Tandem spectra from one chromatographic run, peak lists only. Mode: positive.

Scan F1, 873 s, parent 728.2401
175.141=4; 405.930=4; 528.678=4; 569.373=5; 619.932=4; 685.200=5; 697.183=4; 724.843=7; 724.986=4; 725.219=5; 725.318=5; 725.496=55; 725.827=100; 725.985=6; 726.162=72; 726.498=51; 726.591=5; 728.246=34

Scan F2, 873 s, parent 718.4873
176.143=17; 387.228=13; 389.259=13; 409.271=17; 409.768=21; 438.290=31; 467.315=14; 496.333=14; 525.352=14; 545.367=16; 583.391=23; 583.880=14; 595.388=13; 621.393=13; 691.299=12; 715.659=14; 716.983=100; 718.479=54

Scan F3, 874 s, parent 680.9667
175.028=9; 191.133=7; 383.232=8; 415.947=8; 438.285=11; 495.300=8; 498.574=8; 547.896=7; 583.911=8; 612.896=7; 659.058=7; 666.461=13; 671.460=7; 677.707=8; 677.947=7; 678.209=14; 678.249=9; 680.964=100

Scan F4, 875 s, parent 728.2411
166.139=5; 402.257=6; 508.022=5; 594.068=5; 684.965=6; 685.446=8; 724.806=11; 724.975=9; 725.144=7; 725.492=51; 725.584=6; 725.830=100; 725.954=6; 726.059=7; 726.161=82; 726.255=5; 726.498=43; 728.239=29

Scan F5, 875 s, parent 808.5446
418.281=9; 426.288=9; 489.325=9; 525.872=9; 571.036=11; 698.771=9; 704.449=11; 764.752=18; 765.018=11; 766.549=11; 768.257=10; 768.513=9; 769.019=9; 771.516=10; 774.726=10; 784.205=9; 805.043=10; 808.549=100

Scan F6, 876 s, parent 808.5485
159.154=16; 344.197=16; 377.244=16; 424.769=18; 480.293=17; 556.350=17; 591.383=15; 598.407=16; 615.401=16; 620.908=17; 743.314=18; 764.758=17; 765.485=18; 790.929=17; 793.332=16; 796.109=18; 805.983=16; 808.550=100

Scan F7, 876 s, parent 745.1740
175.126=13; 244.163=10; 410.756=10; 699.991=10; 707.949=12; 714.265=11; 725.814=13; 726.160=18; 726.197=15; 732.722=10; 741.148=11; 741.698=11; 742.493=28; 742.746=54; 742.999=38; 743.252=30; 743.499=13; 745.174=100

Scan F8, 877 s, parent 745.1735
226.951=12; 380.244=8; 680.794=7; 702.708=12; 703.249=7; 725.492=12; 727.971=8; 728.257=11; 729.477=8; 738.384=7; 741.900=11; 742.501=25; 742.559=13; 742.752=33; 743.007=32; 743.253=24; 743.500=41; 745.176=100

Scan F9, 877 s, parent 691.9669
137.109=16; 371.249=19; 372.254=17; 380.244=23; 436.202=19; 488.999=16; 489.815=21; 494.329=16; 497.303=18; 546.377=17; 547.201=19; 563.385=17; 589.386=17; 639.160=16; 674.425=16; 688.726=20; 689.442=17; 691.970=100

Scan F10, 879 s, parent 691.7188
255.179=12; 382.204=11; 473.310=12; 525.354=12; 571.373=11; 584.377=13; 638.097=14; 659.942=11; 673.953=12; 674.203=11; 674.454=12; 674.950=13; 688.194=11; 688.710=13; 688.990=13; 689.235=14; 689.452=13; 691.725=100

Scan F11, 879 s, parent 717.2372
299.145=13; 409.260=15; 424.273=13; 424.781=15; 438.288=12; 460.986=13; 488.313=18; 525.359=18; 660.218=12; 670.846=12; 675.172=12; 687.813=13; 699.469=13; 713.478=12; 713.995=20; 715.474=15; 715.682=20; 717.234=100

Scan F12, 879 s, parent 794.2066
554.371=11; 635.117=10; 694.993=10; 728.220=11; 745.182=14; 749.458=10; 753.998=18; 758.240=10; 760.696=11; 775.168=10; 775.528=10; 790.206=10; 790.554=16; 790.781=12; 790.820=16; 791.025=22; 791.517=11; 794.201=100

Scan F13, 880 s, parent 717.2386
186.123=13; 357.212=12; 377.248=12; 380.261=15; 437.267=12; 438.288=12; 438.804=15; 519.330=13; 553.861=14; 613.408=13; 661.774=12; 679.457=13; 702.659=15; 706.383=16; 714.693=16; 715.527=13; 715.702=13; 717.233=100

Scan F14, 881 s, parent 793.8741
548.026=19; 642.413=12; 643.239=14; 749.704=12; 750.560=17; 753.529=26; 754.014=12; 764.913=13; 787.095=12; 788.402=12; 790.536=30; 790.788=15; 791.065=12; 791.281=19; 791.527=14; 791.590=14; 792.296=12; 793.880=100

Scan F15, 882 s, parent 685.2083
353.879=31; 409.774=34; 438.290=48; 450.290=34; 469.995=33; 576.378=46; 601.157=32; 666.724=32; 680.323=38; 680.830=43; 681.210=42; 681.727=32; 681.968=40; 682.178=34; 682.219=47; 682.435=38; 682.718=37; 685.205=100

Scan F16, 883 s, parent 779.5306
186.122=12; 391.227=7; 451.008=7; 554.399=8; 586.034=7; 692.467=8; 710.451=8; 725.431=8; 739.992=8; 759.849=8; 760.201=14; 775.513=8; 775.764=8; 775.831=9; 776.255=11; 777.115=8; 777.725=8; 779.531=100

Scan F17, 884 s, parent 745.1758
351.220=3; 357.877=4; 438.790=4; 526.356=3; 575.009=3; 620.358=3; 649.913=3; 679.465=3; 690.807=3; 706.615=3; 742.086=3; 742.218=4; 742.505=7; 742.749=14; 743.004=18; 743.255=9; 743.506=10; 745.173=100

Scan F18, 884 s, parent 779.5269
429.281=11; 576.367=10; 583.367=10; 656.403=10; 677.958=12; 717.486=9; 725.832=13; 726.159=13; 732.981=10; 739.250=12; 739.526=12; 740.235=10; 742.517=10; 759.823=14; 764.987=9; 768.539=10; 776.035=16; 779.527=100

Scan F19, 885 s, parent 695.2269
366.235=29; 460.820=29; 561.031=30; 568.385=31; 634.185=30; 680.466=36; 680.717=38; 683.852=35; 685.998=30; 691.472=70; 691.716=74; 691.972=84; 692.218=46; 692.456=30; 692.990=29; 693.215=31; 693.475=40; 695.228=100

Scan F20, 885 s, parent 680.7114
351.218=9; 371.748=6; 467.295=8; 525.352=7; 545.689=6; 551.333=8; 628.729=7; 633.133=7; 633.844=6; 659.421=6; 659.707=7; 664.197=6; 667.171=6; 677.212=7; 677.438=12; 678.416=7; 679.040=6; 680.711=100

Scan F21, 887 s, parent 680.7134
122.067=8; 137.104=6; 158.963=6; 409.263=8; 417.764=7; 437.293=6; 467.812=6; 551.320=6; 554.373=6; 583.887=8; 632.437=7; 648.372=7; 648.437=7; 660.229=6; 663.453=8; 663.697=9; 678.213=6; 680.714=100

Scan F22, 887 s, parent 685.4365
201.079=8; 244.166=9; 347.224=8; 364.219=9; 365.113=13; 379.237=10; 402.264=8; 416.276=8; 454.964=10; 469.305=8; 486.292=9; 488.994=8; 540.588=9; 565.708=9; 612.393=9; 681.689=9; 681.961=11; 685.442=100

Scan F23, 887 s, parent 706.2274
372.904=11; 409.766=11; 479.326=13; 495.260=23; 496.284=12; 551.330=38; 607.388=26; 643.416=10; 663.446=32; 670.450=16; 677.787=11; 687.229=12; 691.492=11; 702.692=22; 702.943=11; 703.188=11; 704.209=12; 706.230=100

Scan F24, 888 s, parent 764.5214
323.204=10; 579.011=10; 614.404=9; 695.209=11; 725.838=10; 729.274=9; 739.485=9; 742.767=9; 744.845=15; 745.174=23; 745.856=10; 750.511=12; 760.500=9; 760.994=9; 761.762=9; 761.999=10; 762.275=9; 764.522=100

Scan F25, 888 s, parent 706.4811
302.169=12; 436.494=12; 467.317=15; 495.270=39; 551.330=29; 552.333=15; 607.381=16; 608.385=12; 664.442=13; 666.210=11; 685.962=11; 687.950=11; 688.310=11; 692.442=17; 694.964=12; 702.757=17; 703.493=16; 706.474=100

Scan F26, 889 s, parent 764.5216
377.898=7; 467.305=10; 496.835=9; 612.930=7; 695.482=7; 706.241=8; 720.982=7; 721.995=8; 731.522=7; 744.817=13; 745.166=9; 747.477=8; 750.985=14; 761.259=8; 761.755=7; 762.504=10; 762.888=7; 764.524=100

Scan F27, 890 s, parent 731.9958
380.261=17; 475.304=17; 503.305=22; 557.106=17; 668.842=19; 692.226=22; 709.465=17; 711.252=18; 713.861=19; 716.959=16; 728.247=24; 728.492=28; 728.639=18; 729.239=25; 729.494=25; 729.802=17; 730.271=19; 732.004=100

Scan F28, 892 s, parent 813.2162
146.987=12; 160.974=10; 259.175=13; 388.859=10; 717.214=12; 743.281=10; 743.970=11; 754.014=10; 759.526=19; 760.173=10; 764.862=12; 769.476=11; 772.947=11; 794.262=11; 796.850=10; 809.218=11; 809.275=11; 813.216=100

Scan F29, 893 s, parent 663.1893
117.092=13; 132.985=14; 197.975=13; 222.978=13; 226.949=13; 244.166=14; 306.986=12; 413.021=13; 431.278=13; 454.968=14; 491.303=14; 495.280=14; 554.375=13; 554.867=13; 657.755=20; 659.941=21; 660.181=16; 663.196=100

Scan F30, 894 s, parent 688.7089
117.091=48; 157.099=30; 186.123=40; 363.225=30; 380.746=31; 395.235=34; 411.931=31; 438.292=36; 454.968=37; 490.316=36; 493.318=32; 652.168=32; 677.492=32; 678.087=30; 685.211=47; 686.427=36; 686.857=30; 688.708=100

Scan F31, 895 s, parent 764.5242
101.067=4; 351.233=6; 438.283=6; 439.247=5; 439.772=4; 453.306=5; 469.952=4; 525.338=6; 554.359=5; 670.939=4; 725.736=4; 738.177=4; 745.180=5; 747.015=5; 761.762=4; 762.168=4; 762.288=4; 764.523=100

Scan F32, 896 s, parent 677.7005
343.721=33; 380.242=54; 389.251=49; 409.269=56; 429.285=35; 467.299=43; 468.296=33; 513.681=35; 525.350=46; 546.233=33; 611.054=33; 660.182=32; 663.228=34; 674.209=60; 674.661=34; 674.697=37; 675.475=62; 677.705=100

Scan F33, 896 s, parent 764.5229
372.251=4; 377.236=4; 380.746=6; 438.300=6; 438.792=4; 466.304=4; 475.308=4; 527.363=4; 725.216=4; 737.479=4; 743.775=4; 750.548=4; 750.761=4; 760.477=4; 761.757=9; 762.260=6; 762.526=6; 764.522=100

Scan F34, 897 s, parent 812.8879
438.286=19; 453.280=19; 538.355=25; 554.366=22; 654.345=22; 688.941=21; 710.462=19; 757.418=21; 758.990=21; 764.819=19; 768.515=34; 772.981=21; 779.730=19; 790.526=20; 794.285=20; 796.137=19; 798.019=20; 812.891=100

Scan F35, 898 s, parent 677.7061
159.136=10; 175.136=17; 186.134=22; 270.972=14; 415.935=10; 416.284=12; 429.780=12; 467.335=12; 487.337=10; 488.652=13; 496.321=23; 505.339=11; 555.384=19; 555.708=11; 596.992=10; 674.439=11; 674.675=12; 677.706=100

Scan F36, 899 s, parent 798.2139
175.138=12; 391.922=11; 407.238=11; 488.309=11; 704.496=13; 714.484=11; 736.774=11; 744.835=12; 754.020=11; 767.866=12; 768.523=13; 776.510=12; 783.776=12; 784.495=11; 794.857=22; 795.050=13; 795.520=13; 798.211=100

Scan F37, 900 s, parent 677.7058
157.099=26; 172.985=29; 236.990=25; 343.943=29; 352.234=26; 377.244=30; 396.931=26; 400.754=26; 473.978=28; 493.986=26; 571.703=34; 599.397=26; 627.138=27; 635.369=26; 663.239=26; 674.457=26; 674.718=57; 677.704=100

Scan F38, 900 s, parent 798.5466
97.071=13; 195.107=15; 495.314=13; 525.344=13; 692.860=13; 729.000=13; 754.275=13; 757.753=16; 758.260=14; 778.820=18; 779.293=15; 779.542=24; 780.998=14; 783.760=13; 784.506=13; 795.857=14; 796.807=13; 798.545=100

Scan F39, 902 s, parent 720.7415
137.107=76; 185.014=35; 255.237=35; 489.344=42; 525.334=45; 547.883=41; 643.916=37; 644.790=38; 663.086=42; 680.740=36; 685.979=36; 698.941=44; 702.969=36; 703.246=49; 706.580=42; 717.734=55; 718.347=47; 720.741=100

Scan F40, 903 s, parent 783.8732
186.128=14; 438.793=12; 496.812=12; 657.470=12; 679.457=13; 739.522=12; 739.743=12; 740.020=19; 743.002=14; 746.237=14; 764.192=12; 764.396=12; 764.858=18; 768.274=12; 778.392=12; 779.581=12; 780.790=12; 783.874=100

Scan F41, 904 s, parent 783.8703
305.850=9; 313.193=12; 455.954=11; 467.318=9; 526.851=9; 605.914=9; 613.891=9; 740.257=9; 743.222=9; 743.752=9; 764.192=19; 764.832=9; 765.238=10; 765.755=9; 768.029=10; 768.525=11; 777.353=9; 783.870=100

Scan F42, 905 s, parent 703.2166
353.228=27; 377.886=21; 379.241=23; 380.269=24; 411.276=21; 425.923=23; 431.275=37; 488.344=22; 525.329=41; 603.404=27; 627.896=22; 643.425=22; 649.482=23; 667.181=23; 670.960=23; 689.200=21; 700.508=22; 703.220=100

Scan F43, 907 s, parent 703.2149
157.109=36; 391.946=33; 411.931=32; 430.949=35; 482.289=29; 495.358=33; 496.830=31; 501.989=34; 517.672=29; 524.842=35; 547.351=30; 548.870=30; 556.370=29; 665.163=33; 684.967=32; 700.219=59; 700.802=43; 703.210=100

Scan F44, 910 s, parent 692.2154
252.878=40; 331.211=45; 339.876=41; 342.740=40; 355.000=48; 377.244=64; 400.774=52; 409.768=47; 415.931=43; 435.953=44; 454.969=41; 468.284=41; 554.360=53; 592.624=43; 667.125=41; 688.718=49; 688.961=92; 692.208=100

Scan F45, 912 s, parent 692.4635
117.090=32; 267.172=23; 379.226=36; 409.266=35; 429.294=21; 435.288=25; 438.292=21; 439.288=28; 460.299=32; 467.311=22; 473.982=43; 485.314=21; 496.340=24; 606.728=21; 627.906=21; 656.659=21; 688.704=21; 692.465=100

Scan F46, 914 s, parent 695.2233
186.124=8; 215.146=13; 397.244=8; 406.921=9; 426.938=8; 467.299=9; 496.342=8; 666.678=8; 677.949=9; 680.952=8; 681.212=9; 691.651=10; 691.958=16; 692.216=37; 692.466=22; 692.712=17; 692.962=13; 695.220=100

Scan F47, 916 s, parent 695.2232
438.295=11; 439.286=12; 454.281=12; 459.275=7; 467.811=15; 617.383=9; 662.102=8; 677.710=9; 680.715=13; 691.456=10; 691.968=19; 692.215=43; 692.464=30; 692.718=14; 692.975=22; 693.225=10; 693.465=10; 695.223=100

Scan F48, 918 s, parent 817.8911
179.125=11; 259.185=12; 487.307=9; 562.706=9; 695.214=11; 703.229=11; 703.757=11; 728.506=10; 757.567=11; 764.171=9; 776.505=15; 780.025=10; 798.875=9; 804.561=11; 815.563=14; 815.801=16; 816.031=10; 817.883=100

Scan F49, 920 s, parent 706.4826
156.081=15; 293.108=15; 372.217=16; 417.760=14; 438.284=14; 483.058=15; 525.866=15; 569.345=14; 605.905=15; 612.394=14; 612.922=15; 678.965=16; 686.156=18; 699.751=18; 700.030=15; 703.226=42; 703.474=35; 706.480=100

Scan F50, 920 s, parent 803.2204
117.097=11; 151.076=10; 166.128=11; 177.122=10; 206.140=12; 254.985=10; 365.102=10; 397.252=10; 542.325=10; 754.256=10; 765.002=10; 765.349=11; 765.767=10; 765.988=10; 783.041=10; 783.555=20; 801.544=16; 803.212=100

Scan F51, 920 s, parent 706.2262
366.236=17; 410.268=18; 415.918=18; 460.329=18; 497.331=19; 583.398=17; 591.879=18; 666.185=18; 690.945=20; 692.465=18; 702.467=24; 702.717=35; 703.226=23; 703.483=35; 703.725=30; 703.765=20; 703.980=19; 706.229=100

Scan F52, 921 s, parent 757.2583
316.208=37; 461.936=34; 496.342=39; 597.183=48; 706.479=34; 714.736=40; 718.496=42; 721.743=41; 739.746=36; 739.989=34; 740.253=39; 743.005=37; 753.978=39; 754.049=76; 754.258=89; 754.495=100; 755.256=35; 755.520=69

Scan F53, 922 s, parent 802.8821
401.735=15; 525.873=14; 706.733=15; 707.262=14; 711.014=18; 720.732=14; 720.994=14; 729.893=15; 742.773=15; 757.276=18; 761.757=14; 767.089=14; 782.779=19; 783.891=18; 799.528=16; 800.761=14; 800.951=14; 802.882=100

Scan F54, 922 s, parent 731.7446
322.203=18; 337.711=27; 403.240=17; 450.298=18; 464.969=18; 467.961=18; 482.049=17; 663.962=18; 695.209=17; 716.278=21; 728.492=28; 728.728=60; 728.988=62; 729.119=19; 729.230=27; 729.471=27; 729.755=28; 731.748=100

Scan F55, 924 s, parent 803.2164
305.875=7; 307.943=7; 369.262=6; 371.261=7; 379.738=6; 380.254=7; 466.292=7; 540.450=6; 715.256=7; 722.577=6; 737.526=7; 746.287=7; 757.523=7; 765.009=7; 783.521=6; 789.347=6; 801.330=7; 803.220=100

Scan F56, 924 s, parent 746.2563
397.251=14; 490.313=13; 635.445=13; 654.744=14; 692.489=12; 710.224=13; 729.248=16; 729.495=30; 731.496=14; 731.760=12; 739.847=13; 742.775=22; 742.997=29; 743.264=29; 743.495=16; 743.758=35; 743.993=21; 746.257=100

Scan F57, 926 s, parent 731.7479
248.164=24; 301.205=28; 315.873=23; 361.212=22; 506.682=22; 584.047=23; 624.729=25; 627.922=23; 702.919=24; 713.990=23; 728.487=41; 728.735=56; 728.987=89; 729.114=23; 729.266=36; 729.505=37; 729.520=46; 731.750=100

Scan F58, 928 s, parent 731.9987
244.161=21; 306.690=23; 435.293=25; 513.798=21; 655.675=21; 656.440=22; 685.472=24; 700.877=26; 713.947=20; 716.989=43; 717.514=35; 717.726=28; 728.462=23; 728.523=20; 728.735=33; 729.002=31; 729.237=27; 731.991=100

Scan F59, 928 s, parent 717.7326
391.663=18; 392.258=18; 430.280=21; 432.284=19; 455.313=18; 491.318=18; 534.005=21; 554.859=19; 566.077=18; 579.768=19; 643.108=22; 686.651=26; 702.971=19; 703.208=21; 715.234=18; 715.866=23; 716.156=20; 717.735=100

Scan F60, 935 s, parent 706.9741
150.094=21; 244.164=20; 279.184=21; 350.715=18; 371.744=23; 400.260=20; 455.287=18; 468.956=19; 526.731=18; 570.394=20; 583.394=21; 612.423=20; 612.915=18; 662.455=20; 688.695=26; 703.709=19; 703.889=18; 706.979=100

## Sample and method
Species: Mus musculus
Instrument: maXis
Study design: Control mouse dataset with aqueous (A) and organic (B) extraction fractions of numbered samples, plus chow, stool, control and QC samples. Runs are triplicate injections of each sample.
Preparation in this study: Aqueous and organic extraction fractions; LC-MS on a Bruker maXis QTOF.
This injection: extract: aqueous; material: stool
Data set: Mouse dataset
Accession: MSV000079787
